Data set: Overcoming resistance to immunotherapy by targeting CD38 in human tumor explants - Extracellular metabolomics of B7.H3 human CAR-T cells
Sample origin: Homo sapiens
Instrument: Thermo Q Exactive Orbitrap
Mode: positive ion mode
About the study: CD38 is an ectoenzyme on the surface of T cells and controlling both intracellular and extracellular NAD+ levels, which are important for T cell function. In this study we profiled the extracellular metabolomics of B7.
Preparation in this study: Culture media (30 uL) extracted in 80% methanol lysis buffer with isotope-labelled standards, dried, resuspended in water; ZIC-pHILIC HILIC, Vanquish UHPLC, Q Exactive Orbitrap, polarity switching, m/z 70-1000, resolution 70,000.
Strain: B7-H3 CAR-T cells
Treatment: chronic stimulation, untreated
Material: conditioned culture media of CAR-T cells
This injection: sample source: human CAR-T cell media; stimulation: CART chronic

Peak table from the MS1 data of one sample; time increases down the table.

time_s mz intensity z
5 73.076 1.6e6 -
5 98.071 1.5e6 -
5 137.082 7.7e5 -
5 151.098 4.4e5 -
5 97.076 4.0e5 -
5 179.093 3.2e5 -
5 145.097 2.5e5 -
5 165.077 2.4e5 -
5 155.093 2.4e5 -
9 85.076 1.4e6 -
9 103.087 5.6e5 -
9 126.103 3.5e5 -
19 155.093 3.1e5 -
19 150.103 2.3e5 -
23 98.071 1.2e6 -
23 137.082 1.1e6 -
23 151.098 5.6e5 -
23 136.087 5.1e5 -
23 179.093 4.6e5 -
23 163.098 3.8e5 -
23 149.082 3.8e5 -
23 193.109 3.5e5 -
23 123.067 3.2e5 -
23 175.098 2.5e5 -
30 154.990 8.7e5 -
37 207.018 3.0e5 -
40 85.076 1.2e6 -
40 103.087 3.5e5 -
50 85.076 9.4e5 -
50 103.087 2.5e5 -
65 85.076 6.3e5 -
65 103.087 2.8e5 -
72 211.181 4.1e5 -
73 85.076 1.8e6 -
73 103.087 7.9e5 -
73 126.103 5.0e5 -
73 153.114 2.7e5 -
96 381.298 5.3e5 -
96 193.109 2.6e5 -
97 637.305 1.2e6 1
97 934.642 7.8e5 1
97 801.553 5.4e5 1
97 693.564 3.4e5 -
98 391.284 2.6e6 1
98 638.337 2.1e6 1
98 808.585 2.0e6 1
98 786.601 2.0e6 1
98 810.601 2.0e6 1
98 788.615 1.5e6 -
98 680.480 1.4e6 1
98 663.454 1.4e6 1
98 614.572 1.2e6 1
98 836.615 1.2e6 1
98 480.316 1.2e6 -
98 621.311 9.7e5 1
98 758.569 9.3e5 1
98 782.569 9.2e5 1
98 784.585 8.4e5 1
98 619.527 7.1e5 1
98 455.335 6.6e5 1
98 702.214 6.5e5 1
98 554.176 6.4e5 1
98 369.352 5.9e5 1
98 591.497 5.8e5 1
98 776.232 5.3e5 1
98 665.533 5.1e5 1
98 832.586 4.8e5 1
98 403.306 3.6e5 -
98 850.251 3.6e5 1
98 485.272 3.4e5 -
98 518.369 3.3e5 -
98 419.316 2.9e5 -
98 531.275 2.9e5 -
98 746.569 2.7e5 -
98 548.302 2.6e5 -
98 792.589 2.6e5 -
98 772.585 2.3e5 -
100 119.085 1.8e6 -
100 834.602 1.4e6 1
100 450.379 1.4e6 1
100 806.570 1.2e6 1
100 660.578 1.2e6 1
100 171.138 1.1e6 -
100 486.346 1.1e6 1
100 812.615 9.3e5 1
100 504.323 8.8e5 1
100 688.609 8.3e5 1
100 389.113 8.0e5 1
100 371.101 7.9e5 1
100 371.352 6.7e5 -
100 747.594 5.5e5 1
100 566.303 4.8e5 -
100 433.352 4.5e5 -
100 151.098 3.9e5 -
100 600.469 3.5e5 -
100 746.602 3.0e5 -
100 734.569 2.9e5 -
100 463.131 2.8e5 -
100 425.288 2.7e5 -
100 416.267 2.6e5 -
100 376.342 2.4e5 -
100 579.535 2.4e5 1
100 407.279 2.3e5 -
101 628.183 1.3e6 1
101 741.640 1.3e6 -
101 313.274 1.2e6 1
101 468.390 7.7e5 1
101 223.064 7.3e5 -
101 701.559 7.0e5 -
101 341.305 6.6e5 1
101 331.284 6.4e5 1
101 732.554 6.3e5 1
101 297.082 6.3e5 -
101 460.294 5.8e5 -
101 813.684 5.4e5 1
101 512.416 5.0e5 -
101 610.184 4.8e5 1
101 729.591 4.5e5 -
101 718.564 4.4e5 -
101 79.400 4.3e5 -
101 556.442 3.9e5 1
101 584.243 3.8e5 1
101 679.567 3.8e5 -
101 785.653 3.6e5 1
101 774.600 3.2e5 1
101 79.399 3.1e5 -
101 644.495 3.0e5 -
101 817.584 3.0e5 -
101 685.203 3.0e5 1
101 732.612 2.9e5 -
101 388.379 2.9e5 -
101 812.672 2.8e5 -
101 766.573 2.7e5 -
101 482.406 2.6e5 -
101 537.167 2.4e5 -
101 434.312 2.4e5 -
102 387.311 1.9e6 1
102 719.561 1.7e6 1
102 691.529 1.4e6 1
102 355.284 1.4e6 1
102 586.541 7.9e5 1
102 415.342 7.4e5 -
102 380.337 6.1e5 -
102 413.307 4.8e5 -
102 359.316 4.3e5 -
102 790.546 4.1e5 1
102 818.577 4.0e5 1
102 536.167 3.9e5 -
102 336.311 3.7e5 -
102 76.285 3.6e5 -
102 438.379 3.6e5 -
102 481.319 3.3e5 -
102 479.320 3.0e5 -
102 551.504 2.9e5 -
102 363.310 2.7e5 -
102 76.284 2.7e5 -
102 758.221 2.3e5 -
103 422.348 2.2e6 1
103 452.285 1.7e6 1
103 427.303 1.5e6 1
103 390.321 9.4e5 -
103 789.619 6.3e5 1
103 451.289 4.6e5 -
103 395.277 4.2e5 -
103 651.535 3.3e5 -
103 690.532 3.2e5 -
103 394.353 3.2e5 -
103 731.606 3.0e5 -
103 357.147 2.9e5 -
103 350.327 2.7e5 -
103 355.224 2.5e5 -
103 413.230 2.4e5 -
103 794.604 2.3e5 -
104 343.154 1.2e6 -
104 770.501 1.2e6 1
104 424.364 8.6e5 -
104 405.321 8.4e5 1
104 373.295 6.4e5 -
104 798.533 5.9e5 1
104 684.203 4.3e5 -
104 487.281 3.6e5 -
104 670.383 3.5e5 -
104 702.563 3.4e5 -
104 305.269 3.4e5 -
104 642.604 3.3e5 -
104 415.241 3.2e5 -
104 366.321 3.2e5 -
104 675.542 2.6e5 -
105 281.138 2.3e6 -
105 417.218 2.1e6 1
105 362.290 1.6e6 1
105 345.264 1.3e6 1
105 458.234 1.1e6 1
105 149.064 5.6e5 -
105 743.278 4.2e5 -
105 404.300 3.5e5 -
105 369.263 3.1e5 -
105 415.189 2.5e5 -
106 352.160 1.5e6 -
106 519.186 3.1e5 -
106 352.306 2.6e5 -
108 437.194 2.2e6 1
108 135.080 1.3e6 -
108 378.264 9.6e5 1
108 303.232 7.5e5 -
108 360.181 7.2e5 -
108 380.279 4.9e5 -
108 295.118 4.8e5 -
108 275.113 4.8e5 -
108 115.075 4.3e5 -
108 535.217 4.3e5 -
108 431.161 4.2e5 -
108 354.264 3.2e5 -
108 294.227 3.1e5 -
108 344.157 2.8e5 -
108 305.247 2.6e5 -
108 356.278 2.4e5 -
108 133.065 2.3e5 -
109 536.213 1.6e6 1
109 105.034 1.5e6 -
109 524.372 1.4e6 1
109 327.008 1.4e6 -
109 329.005 1.3e6 -
109 387.193 1.3e6 -
109 327.232 1.2e6 1
109 484.191 1.1e6 1
109 367.246 1.1e6 -
109 460.270 1.1e6 1
109 343.188 9.1e5 -
109 441.208 8.7e5 -
109 596.364 7.4e5 1
109 301.216 6.6e5 -
109 397.201 6.0e5 -
109 325.216 5.7e5 1
109 331.002 5.2e5 -
109 345.242 5.0e5 -
109 385.235 4.5e5 -
109 473.265 4.4e5 1
109 330.264 4.1e5 -
109 299.162 3.7e5 -
109 341.211 3.7e5 -
109 253.216 3.5e5 -
109 341.232 3.3e5 -
109 291.253 3.3e5 -
109 329.269 3.2e5 -
109 371.047 3.2e5 -
109 624.395 3.0e5 -
109 466.300 2.9e5 -
109 352.249 2.6e5 -
109 399.215 2.6e5 -
109 308.280 2.5e5 -
109 394.260 2.4e5 -
110 384.296 1.2e6 -
110 359.221 8.8e5 1
110 343.227 8.2e5 1
110 383.219 8.1e5 1
110 297.242 7.6e5 -
110 457.240 7.0e5 -
110 321.242 6.2e5 -
110 243.183 5.4e5 -
110 271.227 5.3e5 -
110 367.269 5.2e5 -
110 86.096 5.1e5 -
110 147.040 4.9e5 -
110 317.211 4.8e5 -
110 279.232 4.8e5 -
110 453.168 4.8e5 -
110 107.086 4.3e5 -
110 354.249 4.0e5 -
110 322.295 4.0e5 -
110 290.171 4.0e5 -
110 299.222 3.9e5 -
110 282.142 3.6e5 -
110 293.197 3.5e5 -
110 368.264 3.5e5 -
110 277.201 3.5e5 -
110 293.210 3.1e5 -
110 233.175 3.0e5 -
110 518.276 3.0e5 -
110 379.211 3.0e5 -
110 634.375 2.9e5 -
110 522.357 2.7e5 -
110 302.232 2.7e5 -
110 339.252 2.7e5 -
110 123.117 2.6e5 -
110 353.079 2.6e5 -
110 98.984 2.6e5 -
110 383.095 2.5e5 -
110 177.055 2.4e5 -
110 235.206 2.4e5 -
110 363.253 2.3e5 -
111 162.076 2.4e6 -
111 345.275 1.2e6 1
111 319.227 7.3e5 -
111 335.221 6.5e5 -
111 276.196 6.2e5 -
111 337.237 6.0e5 -
111 353.267 4.6e5 -
111 235.165 4.2e5 -
111 357.205 4.2e5 -
111 299.258 3.8e5 -
111 280.136 3.6e5 -
111 182.118 3.5e5 -
111 309.204 3.3e5 -
111 401.230 3.2e5 -
111 149.053 3.1e5 -
111 359.164 3.0e5 -
111 223.169 2.9e5 -
111 311.222 2.9e5 -
111 333.206 2.9e5 -
111 279.180 2.9e5 -
111 253.180 2.8e5 -
111 254.175 2.4e5 -
112 316.212 1.2e6 -
112 269.211 8.6e5 -
112 267.196 7.0e5 -
112 251.200 3.9e5 -
112 167.107 3.9e5 -
112 370.280 3.5e5 -
112 209.154 3.4e5 -
112 121.101 2.6e5 -
112 220.170 2.4e5 -
112 365.196 2.3e5 -
113 239.128 9.3e5 -
113 351.180 9.3e5 -
113 326.254 8.4e5 -
113 104.107 6.7e5 -
113 361.237 5.7e5 -
113 101.060 5.3e5 -
113 375.216 3.9e5 -
113 307.188 3.9e5 -
113 123.081 3.8e5 -
113 244.227 3.7e5 -
113 277.216 3.6e5 -
113 181.122 3.2e5 -
113 225.149 3.1e5 -
113 281.174 3.1e5 -
113 310.222 2.3e5 -
115 192.138 2.5e6 -
115 295.227 1.4e6 -
115 353.230 1.4e6 -
115 496.341 1.2e6 -
115 313.237 1.0e6 -
115 606.345 7.3e5 -
115 214.180 7.3e5 -
115 296.131 6.8e5 -
115 115.112 6.7e5 -
115 379.249 6.5e5 -
115 609.389 6.0e5 -
115 377.231 5.4e5 -
115 238.180 5.0e5 -
115 653.415 4.1e5 -
115 211.169 3.6e5 -
115 324.238 3.6e5 -
115 195.138 3.4e5 -
115 283.190 3.2e5 -
115 239.164 2.8e5 -
115 370.259 2.7e5 -
115 230.175 2.4e5 -
115 197.154 2.4e5 -
116 331.248 1.3e6 -
116 366.148 5.9e5 -
116 217.107 5.8e5 -
116 255.159 4.6e5 -
116 423.275 4.5e5 -
116 319.074 3.9e5 -
117 464.283 1.3e6 -
117 295.212 1.1e6 -
117 349.122 9.3e5 -
117 211.097 8.8e5 -
117 371.327 7.4e5 -
118 564.359 2.4e6 1
118 210.149 2.2e6 -
118 517.331 1.7e6 -
118 160.030 1.5e6 -
118 652.412 1.4e6 -
118 381.167 1.1e6 -
118 207.160 6.4e5 -
119 91.053 2.7e6 -
119 393.160 2.1e6 -
119 177.068 2.1e6 -
119 505.212 2.0e6 -
119 83.775 1.9e6 -
119 76.797 1.6e6 -
119 163.133 1.0e6 -
119 500.305 9.7e5 -
119 182.025 9.0e5 -
119 76.908 7.3e5 -
119 291.115 5.4e5 -
120 161.040 2.7e6 -
120 198.053 2.4e6 -
120 608.386 1.7e6 -
120 510.170 1.7e6 -
120 120.081 1.5e6 -
120 87.026 1.2e6 -
120 115.037 1.1e6 -
120 707.160 1.1e6 -
120 313.098 1.1e6 -
120 76.909 9.1e5 -
120 713.168 7.3e5 -
